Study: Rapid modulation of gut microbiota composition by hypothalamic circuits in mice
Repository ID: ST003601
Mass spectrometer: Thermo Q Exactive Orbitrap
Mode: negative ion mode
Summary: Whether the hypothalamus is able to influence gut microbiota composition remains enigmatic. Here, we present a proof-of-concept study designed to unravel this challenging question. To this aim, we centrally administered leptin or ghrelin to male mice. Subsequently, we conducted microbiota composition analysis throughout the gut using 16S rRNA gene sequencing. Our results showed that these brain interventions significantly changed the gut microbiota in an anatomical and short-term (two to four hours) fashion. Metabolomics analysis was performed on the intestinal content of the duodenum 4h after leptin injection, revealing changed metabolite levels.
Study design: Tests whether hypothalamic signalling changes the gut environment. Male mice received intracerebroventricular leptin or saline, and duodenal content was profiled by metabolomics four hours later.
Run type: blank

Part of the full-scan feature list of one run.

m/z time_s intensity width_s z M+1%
176.962 109 3.3e4 36 - -
172.942 109 2.9e4 153 - -
119.987 109 2.7e4 26 - -
217.992 109 2.0e4 26 - -
155.875 112 7.4e4 16 - -
193.980 112 3.2e4 120 - -
126.982 112 1.8e4 32 - -
157.873 115 4.2e4 20 - -
73.030 115 4.1e4 52 - -
201.998 115 4.1e4 42 - -
99.010 115 3.2e4 39 - -
244.986 115 2.8e4 56 - -
450.285 115 2.6e4 26 - -
254.938 115 2.6e4 55 - -
133.997 115 2.2e4 29 - -
155.000 115 2.0e4 26 - -
207.838 115 1.9e4 33 - -
183.005 119 1.1e5 52 - -
138.032 119 9.7e4 72 - -
197.044 119 3.0e4 36 - -
163.841 119 2.5e4 33 - -
167.047 119 2.1e4 36 - -
87.973 122 7.2e4 124 - -
149.989 122 4.0e4 33 - -
249.922 122 3.4e4 46 - -
280.854 122 2.4e4 33 - -
144.971 122 2.1e4 39 - -
213.911 122 1.8e4 23 - -
146.029 122 1.7e4 36 - -
124.993 125 8.5e4 10 - -
205.840 125 2.7e4 16 - -
87.004 125 2.4e4 29 - -
90.982 128 1.3e5 13 - -
195.977 128 4.7e4 52 - -
91.018 128 3.5e4 62 - -
187.026 128 2.9e4 39 - -
225.954 128 1.9e4 36 - -
144.031 132 3.7e4 91 - -
146.961 132 3.4e4 16 - -
91.022 132 2.4e4 19 - -
134.977 135 4.0e4 85 - -
112.897 135 3.7e4 81 - -
145.016 135 1.7e4 16 - -
84.010 138 1.5e5 292 - -
91.028 138 1.4e5 23 - -
116.005 138 1.8e4 32 - -
175.062 141 4.5e4 72 - -
215.033 141 2.9e4 104 - -
81.979 141 2.4e4 16 - -
91.012 145 5.4e4 55 - -
120.929 145 2.2e4 39 - -
84.029 145 1.8e4 52 - -
146.984 148 2.6e4 78 - -
103.041 148 2.5e4 98 - -
228.901 151 3.9e4 85 - -
193.036 151 3.2e4 46 - -
155.000 151 2.8e4 33 - -
289.068 151 2.0e4 33 - -
179.057 151 2.0e4 55 - -
206.022 151 2.0e4 30 - -
219.970 151 1.8e4 42 - -
208.935 154 8.7e4 101 - -
142.974 154 6.2e4 124 - -
251.839 154 3.2e4 114 - -
91.991 154 3.2e4 49 - -
137.012 154 3.1e4 94 - -
139.930 154 2.3e4 36 - -
166.834 154 2.3e4 49 - -
201.114 154 2.2e4 39 - -
90.981 158 1.4e5 46 - -
424.177 158 3.6e4 156 - -
128.995 158 2.5e4 62 - -
180.924 158 2.4e4 29 - -
191.021 158 2.0e4 26 - -
140.987 161 7.9e4 26 - -
208.846 161 3.0e4 42 - -
194.104 161 2.8e4 33 - -
137.906 161 2.5e4 16 - -
180.034 161 2.4e4 49 - -
358.937 161 2.3e4 23 - -
227.129 161 2.2e4 42 - -
170.872 161 1.8e4 33 - -
112.983 164 5.0e4 45 - -
91.017 164 4.2e4 59 - -
114.993 164 4.1e4 259 - -
173.010 164 3.9e4 117 - -
163.841 164 2.7e4 85 - -
99.010 164 2.6e4 30 - -
337.206 164 2.2e4 42 - -
161.047 167 1.2e5 29 - -
137.000 167 6.4e4 26 - -
197.023 167 5.0e4 55 - -
185.057 167 2.6e4 62 - -
280.854 167 2.5e4 36 - -
167.047 167 2.3e4 42 - -
224.041 167 2.0e4 23 - -
167.995 167 2.0e4 23 - -
183.005 171 1.3e5 39 - -
222.896 171 4.4e4 204 - -
121.953 171 2.6e4 78 - -
